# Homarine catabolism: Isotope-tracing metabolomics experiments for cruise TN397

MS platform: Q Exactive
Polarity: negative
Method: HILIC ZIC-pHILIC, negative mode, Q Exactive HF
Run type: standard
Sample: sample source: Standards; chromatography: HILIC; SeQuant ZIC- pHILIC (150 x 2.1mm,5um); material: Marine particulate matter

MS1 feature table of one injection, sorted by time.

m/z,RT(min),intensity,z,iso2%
112.0143,7.01,6.0e4,-,-
204.0888,7.01,5.5e4,-,-
119.0354,7.01,5.4e4,-,-
188.0576,7.01,5.3e4,-,-
176.0573,7.01,5.0e4,-,-
146.0464,7.01,5.0e4,-,-
117.0448,7.01,4.9e4,-,-
94.0036,7.03,7.8e4,-,-
79.0290,7.03,7.2e4,-,-
125.0712,7.03,6.9e4,-,-
82.9599,7.03,6.2e4,-,-
126.0300,7.03,6.2e4,-,-
108.0445,7.03,5.3e4,-,-
205.0730,7.03,4.7e4,-,-
117.0911,7.04,4.2e4,-,-
157.0118,7.06,7.3e4,-,-
346.1197,7.06,5.9e4,-,-
136.0275,7.06,4.7e4,-,-
71.0127,7.07,6.9e4,-,-
337.9065,7.07,5.1e4,-,-
143.0354,7.09,6.3e4,-,-
330.0506,7.09,5.2e4,-,-
114.9352,7.10,6.3e4,-,-
139.9373,7.10,4.3e4,-,-
350.0275,7.10,3.8e4,-,-
61.0094,7.13,7.1e4,-,-
454.0445,7.13,4.2e4,-,-
129.0298,7.15,4.8e4,-,-
369.0616,7.16,8.1e4,-,-
227.1176,7.16,4.0e4,-,-
79.9562,7.18,3.1e5,-,-
106.9798,7.18,2.3e5,-,-
122.9748,7.18,7.6e4,-,-
418.1034,7.19,3.9e5,1,-
298.9571,7.19,1.2e5,-,-
336.0798,7.19,7.9e4,-,-
129.0549,7.19,4.8e4,-,-
61.0173,7.22,4.8e5,-,-
125.9898,7.22,1.5e5,-,-
272.9725,7.22,7.5e4,-,-
115.0045,7.24,5.7e4,-,-
196.0627,7.24,3.8e4,-,-
112.0507,7.25,5.1e4,-,-
122.0714,7.27,6.4e4,-,-
169.0514,7.29,4.0e4,-,-
95.0604,7.30,7.5e4,-,-
115.0503,7.30,5.8e4,-,-
214.0805,7.32,8.0e4,-,-
188.0575,7.32,4.2e4,-,-
248.7664,7.35,4.2e4,-,-
90.9702,7.36,1.2e5,-,-
78.9178,7.36,3.9e4,-,-
213.0886,7.38,5.2e4,-,-
93.0196,7.38,4.4e4,-,-
337.9067,7.39,6.2e4,-,-
78.9657,7.41,5.4e4,-,-
80.0107,7.41,4.1e4,-,-
61.0014,7.42,1.9e5,-,-
61.0271,7.42,7.3e4,-,-
139.9373,7.42,3.9e4,-,-
168.0496,7.44,1.2e5,-,-
149.0826,7.44,4.6e4,-,-
81.0447,7.47,4.4e5,-,-
94.0036,7.47,5.0e4,-,-
66.0085,7.50,3.8e5,-,-
108.0193,7.50,1.9e5,-,-
135.0303,7.50,1.8e5,-,-
161.0462,7.50,1.1e5,-,-
94.0400,7.50,7.1e4,-,-
123.0667,7.50,6.5e4,-,-
136.9905,7.50,6.2e4,-,-
79.0290,7.50,5.4e4,-,-
142.0403,7.50,5.4e4,-,-
119.0353,7.50,4.6e4,-,-
84.0444,7.50,4.1e4,-,-
129.0297,7.50,4.1e4,-,-
471.9435,7.52,6.4e4,-,-
183.0672,7.52,6.1e4,-,-
213.0892,7.52,4.7e4,-,-
96.0445,7.55,4.4e4,-,-
76.9869,7.56,2.7e5,-,-
73.0158,7.58,6.8e4,-,-
214.0806,7.58,6.5e4,-,-
114.9352,7.58,4.6e4,-,-
99.0553,7.58,4.2e4,-,-
137.9397,7.59,1.8e5,-,-
142.0502,7.59,1.1e5,-,-
120.0193,7.59,7.1e4,-,-
109.0509,7.59,6.1e4,-,-
125.0711,7.59,5.0e4,-,-
178.0617,7.59,4.7e4,-,-
151.0506,7.59,4.4e4,-,-
108.0445,7.59,4.1e4,-,-
97.0397,7.61,2.4e5,-,-
61.0021,7.61,2.3e5,-,-
137.0461,7.61,6.6e4,-,-
210.0784,7.61,6.0e4,-,-
203.0934,7.61,5.4e4,-,-
134.0545,7.61,4.4e4,-,-
188.0574,7.61,4.2e4,-,-
146.0463,7.61,4.2e4,-,-
199.0735,7.61,3.9e4,-,-
117.9277,7.61,3.8e4,-,-
124.0507,7.62,2.9e5,-,-
213.0890,7.62,7.3e4,-,-
503.1927,7.62,5.3e4,-,-
171.1385,7.62,4.4e4,-,-
196.0625,7.64,6.7e4,-,-
121.0591,7.64,4.9e4,-,-
146.0545,7.64,4.8e4,-,-
137.9858,7.65,4.9e4,-,-
228.0700,7.65,4.2e4,-,-
337.9065,7.67,4.0e4,-,-
89.0233,7.69,5.0e5,-,-
466.0699,7.69,9.7e4,-,-
355.1001,7.69,7.9e4,-,-
585.2156,7.69,5.5e4,-,-
134.0463,7.69,4.6e4,-,-
202.0727,7.70,1.4e5,-,-
225.0894,7.70,6.9e4,-,-
221.1549,7.70,4.6e4,-,-
119.0353,7.70,3.9e4,-,-
129.0548,7.72,4.2e4,-,-
76.9869,7.75,2.0e5,-,-
158.0717,7.75,8.0e4,-,-
80.0107,7.75,4.9e4,-,-
176.0825,7.75,4.7e4,-,-
126.0300,7.75,4.0e4,-,-
93.0447,7.75,3.8e4,-,-
194.9056,7.76,5.9e4,-,-
94.0400,7.76,5.6e4,-,-
150.0301,7.76,4.8e4,-,-
151.0393,7.76,4.0e4,-,-
98.0237,7.78,1.8e5,-,-
179.0570,7.78,6.6e4,-,-
164.0823,7.78,6.3e4,-,-
151.0618,7.78,5.9e4,-,-
71.0127,7.78,5.1e4,-,-
112.0506,7.78,5.1e4,-,-
103.0390,7.78,4.0e4,-,-
61.0268,7.79,1.0e5,-,-
61.0367,7.79,8.8e4,-,-
72.9920,7.79,7.8e4,-,-
204.0888,7.79,5.5e4,-,-
167.0535,7.79,4.0e4,-,-
96.9590,7.82,9.3e4,-,-
134.9597,7.82,4.4e4,-,-
117.9277,7.82,4.3e4,-,-
232.9247,7.84,4.4e4,-,-
115.0292,7.85,4.7e4,-,-
206.0464,7.85,4.2e4,-,-
154.0867,7.90,5.6e4,-,-
174.9543,7.93,5.0e4,-,-
61.0271,7.94,8.7e4,-,-
173.9571,7.94,8.0e4,-,-
164.0348,7.94,4.8e4,-,-
471.9434,7.96,6.0e4,-,-
178.0716,7.97,3.0e5,-,-
76.9903,7.97,4.7e4,-,-
61.0042,7.97,4.3e4,-,-
122.0349,8.00,2.1e5,-,-
116.0707,8.02,1.9e5,-,-
140.9184,8.02,5.8e4,-,-
61.0104,8.02,5.0e4,-,-
78.9178,8.05,4.3e5,-,-
239.1402,8.05,6.0e4,-,-
72.9920,8.05,5.5e4,-,-
142.9164,8.06,7.1e4,-,-
129.0297,8.06,4.0e4,-,-
61.0268,8.08,8.3e4,-,-
61.0174,8.09,3.2e5,-,-
142.0402,8.09,4.0e4,-,-
288.0719,8.11,4.1e4,-,-
107.0434,8.12,3.8e5,-,-
122.0350,8.12,3.1e5,-,-
140.0457,8.12,7.6e4,-,-
61.0039,8.12,7.3e4,-,-
107.0371,8.12,7.2e4,-,-
61.0366,8.12,7.1e4,-,-
100.0030,8.12,5.4e4,-,-
84.0444,8.12,5.2e4,-,-
267.0865,8.12,5.0e4,-,-
477.1782,8.12,4.5e4,-,-
139.0215,8.12,4.4e4,-,-
117.9278,8.12,4.1e4,-,-
135.9442,8.14,4.2e5,-,-
79.9562,8.14,1.9e5,-,-
277.0539,8.14,1.2e5,-,-
77.9685,8.14,6.8e4,-,-
405.1205,8.15,8.3e4,-,-
293.1767,8.15,4.3e4,-,-
139.0215,8.17,6.2e4,-,-
349.1114,8.17,5.7e4,-,-
71.0127,8.18,2.1e5,-,-
311.9887,8.18,1.2e5,-,-
61.0046,8.18,7.8e4,-,-
157.0115,8.18,5.1e4,-,-
163.0062,8.20,8.9e4,-,-
184.0622,8.20,7.5e4,-,-
150.0414,8.20,5.2e4,-,-
66.0085,8.22,2.7e5,-,-
135.0668,8.22,2.1e5,-,-
90.0087,8.22,2.1e5,-,-
173.0825,8.22,1.6e5,-,-
133.0592,8.22,8.3e4,-,-
178.0617,8.22,6.9e4,-,-
142.0402,8.22,6.2e4,-,-
151.0617,8.22,5.3e4,-,-
126.0299,8.22,5.3e4,-,-
158.0717,8.22,5.3e4,-,-
191.0936,8.22,4.9e4,-,-
214.0802,8.23,8.0e4,-,-
123.0667,8.23,5.4e4,-,-
93.0449,8.23,4.5e4,-,-
268.0952,8.23,4.0e4,-,-
99.0553,8.23,3.8e4,-,-
201.0780,8.25,5.7e4,-,-
114.9353,8.25,5.5e4,-,-
84.0273,8.25,5.2e4,-,-
227.1187,8.25,4.1e4,-,-
257.9394,8.28,5.2e4,-,-
183.0673,8.31,4.2e4,-,-
61.0430,8.32,4.4e4,-,-
112.0395,8.34,4.0e4,-,-
61.0095,8.35,5.7e4,-,-
155.9461,8.35,5.5e4,-,-
154.9467,8.37,3.2e5,-,-
174.9542,8.37,1.1e5,-,-
235.9537,8.37,7.0e4,-,-
76.9903,8.37,5.1e4,-,-
194.9396,8.37,4.5e4,-,-
173.9570,8.38,1.2e5,-,-
232.9247,8.38,7.3e4,-,-
100.0030,8.40,6.7e4,-,-
61.0106,8.40,6.3e4,-,-
204.0890,8.40,5.4e4,-,-
76.9869,8.41,2.8e5,-,-
150.0666,8.41,2.5e5,-,-
76.0029,8.41,1.1e5,-,-
188.0931,8.41,6.5e4,-,-
239.1063,8.41,5.8e4,-,-
94.0036,8.41,5.1e4,-,-
122.0714,8.41,4.8e4,-,-
228.0698,8.41,3.9e4,-,-
114.0551,8.41,3.8e4,-,-
96.9764,8.43,3.9e5,-,-
216.0890,8.43,7.1e4,-,-
61.0366,8.43,6.9e4,-,-
80.0107,8.44,4.5e4,-,-
164.0824,8.48,4.9e4,-,-
98.0349,8.49,8.6e4,-,-
73.0158,8.49,7.6e4,-,-
114.9352,8.49,4.7e4,-,-
158.0716,8.49,4.6e4,-,-
134.0461,8.49,4.5e4,-,-
242.1043,8.49,3.8e4,-,-
61.0267,8.51,9.5e4,-,-
72.9920,8.51,5.4e4,-,-
66.0085,8.52,3.7e5,-,-
139.0505,8.52,9.3e4,-,-
94.0400,8.52,7.3e4,-,-
151.0507,8.52,7.1e4,-,-
230.1049,8.52,5.6e4,-,-
185.0828,8.52,5.4e4,-,-
85.0396,8.52,4.5e4,-,-
138.0301,8.54,6.5e4,-,-
213.0737,8.54,5.7e4,-,-
61.0100,8.54,4.5e4,-,-
328.9677,8.55,1.8e5,-,-
61.0359,8.55,1.2e5,-,-
176.9834,8.55,6.6e4,-,-
117.0911,8.57,4.2e4,-,-
171.1385,8.57,3.8e4,-,-
79.9562,8.60,1.5e5,-,-
136.9905,8.60,1.1e5,-,-
61.0106,8.60,5.7e4,-,-
156.0007,8.61,1.5e5,-,-
368.0419,8.63,1.7e5,-,-
157.0054,8.63,1.6e5,-,-
376.0926,8.64,1.9e5,-,-
104.0244,8.64,6.7e4,-,-
61.0367,8.66,6.4e4,-,-
84.0273,8.66,4.5e4,-,-
210.0786,8.69,4.1e4,-,-
471.9431,8.69,3.9e4,-,-
61.0270,8.70,9.6e4,-,-
156.0560,8.70,6.0e4,-,-
142.0501,8.70,4.7e4,-,-
239.1402,8.70,4.4e4,-,-
308.9684,8.72,5.2e4,-,-
84.0444,8.73,5.8e4,-,-
119.0340,8.75,6.8e4,-,-
110.0350,8.76,4.8e5,-,-
100.0394,8.76,2.0e5,-,-
151.0254,8.76,1.0e5,-,-
104.0243,8.76,6.7e4,-,-
157.0115,8.76,4.8e4,-,-
164.0823,8.76,4.6e4,-,-
257.9393,8.76,4.3e4,-,-
101.0233,8.78,4.1e5,-,-
61.0175,8.80,3.3e5,-,-
283.0788,8.81,4.0e5,1,-
170.9963,8.81,1.2e5,-,-
94.0036,8.81,4.9e4,-,-
164.0459,8.81,4.1e4,-,-
128.0344,8.83,1.5e5,-,-
93.0196,8.83,4.8e4,-,-
471.9436,8.83,4.5e4,-,-
76.9869,8.84,3.7e5,-,-
85.0397,8.84,4.0e4,-,-
146.0526,8.86,1.1e5,-,-
142.0402,8.87,3.8e4,-,-
164.0711,8.89,4.2e4,-,-
315.0970,8.90,6.4e4,-,-
239.1067,8.90,4.6e4,-,-
227.1176,8.92,4.2e4,-,-
186.0781,8.95,2.1e5,-,-
162.0779,8.95,8.6e4,-,-
120.0194,8.95,6.1e4,-,-
174.0780,8.95,5.9e4,-,-
61.0102,8.96,4.5e4,-,-
228.0699,8.96,4.4e4,-,-
164.0459,8.98,6.2e4,-,-
190.0218,8.98,5.6e4,-,-
210.0786,8.98,5.5e4,-,-
156.0560,8.98,4.5e4,-,-
96.9687,8.99,3.0e5,-,-
133.0147,8.99,1.7e5,-,-
78.9657,8.99,6.8e4,-,-
151.0389,8.99,4.4e4,-,-
93.0003,8.99,4.4e4,-,-
157.0514,9.01,2.8e5,-,-
198.0783,9.01,1.2e5,-,-
174.0667,9.01,7.5e4,-,-
115.0292,9.01,6.7e4,-,-
122.0714,9.01,6.4e4,-,-
95.0604,9.01,5.8e4,-,-
172.0236,9.01,5.0e4,-,-
162.0667,9.02,1.6e5,-,-
225.0894,9.02,5.8e4,-,-
112.0394,9.02,5.4e4,-,-
183.0671,9.02,4.8e4,-,-
151.0618,9.02,4.4e4,-,-
158.0466,9.04,6.1e4,-,-
142.0402,9.04,5.9e4,-,-
126.0301,9.04,3.9e4,-,-
286.9124,9.05,5.0e4,-,-
96.9687,9.07,4.8e5,-,-
210.9316,9.07,1.6e5,-,-
246.0574,9.07,5.7e4,-,-
208.9344,9.08,3.8e5,-,-
134.8937,9.08,1.4e5,-,-
61.0361,9.08,1.1e5,-,-
98.9658,9.10,2.0e5,-,-
257.9393,9.10,7.3e4,-,-
78.9178,9.10,4.4e4,-,-
61.0271,9.15,7.8e4,-,-
117.0911,9.15,3.9e4,-,-
163.0618,9.16,3.9e5,-,-
76.0029,9.16,1.8e5,-,-
137.0461,9.16,7.5e4,-,-
91.0390,9.16,6.5e4,-,-
154.0868,9.16,4.8e4,-,-
61.0049,9.16,4.5e4,-,-
61.0368,9.18,6.7e4,-,-
122.0715,9.18,4.6e4,-,-
179.0571,9.21,6.0e4,-,-
147.0296,9.21,5.4e4,-,-
171.1384,9.21,4.9e4,-,-
284.2680,9.21,4.7e4,-,-
121.0511,9.22,5.1e5,-,-
66.0085,9.22,3.4e5,-,-
61.0020,9.22,2.5e5,-,-
84.0192,9.22,1.2e5,-,-
135.0668,9.22,1.2e5,-,-
202.0732,9.22,1.0e5,-,-
140.0457,9.22,9.5e4,-,-
193.9976,9.22,9.3e4,-,-
104.0243,9.22,9.3e4,-,-
160.0622,9.22,9.1e4,-,-
190.0730,9.22,8.9e4,-,-
185.0828,9.22,8.4e4,-,-
94.0400,9.22,7.5e4,-,-
100.0030,9.22,7.0e4,-,-
201.0778,9.22,6.6e4,-,-
174.0667,9.22,5.7e4,-,-
239.1062,9.22,4.8e4,-,-
109.0510,9.22,4.2e4,-,-
227.1168,9.22,3.8e4,-,-
216.0890,9.24,9.4e4,-,-
120.0193,9.24,6.1e4,-,-
158.0465,9.24,6.0e4,-,-
183.0672,9.24,5.9e4,-,-
164.0460,9.24,5.5e4,-,-
79.9562,9.25,1.1e5,-,-
331.0258,9.25,6.1e4,-,-
80.0107,9.25,5.8e4,-,-
309.0438,9.27,1.2e5,-,-
175.9994,9.27,9.0e4,-,-
135.0294,9.27,7.4e4,-,-
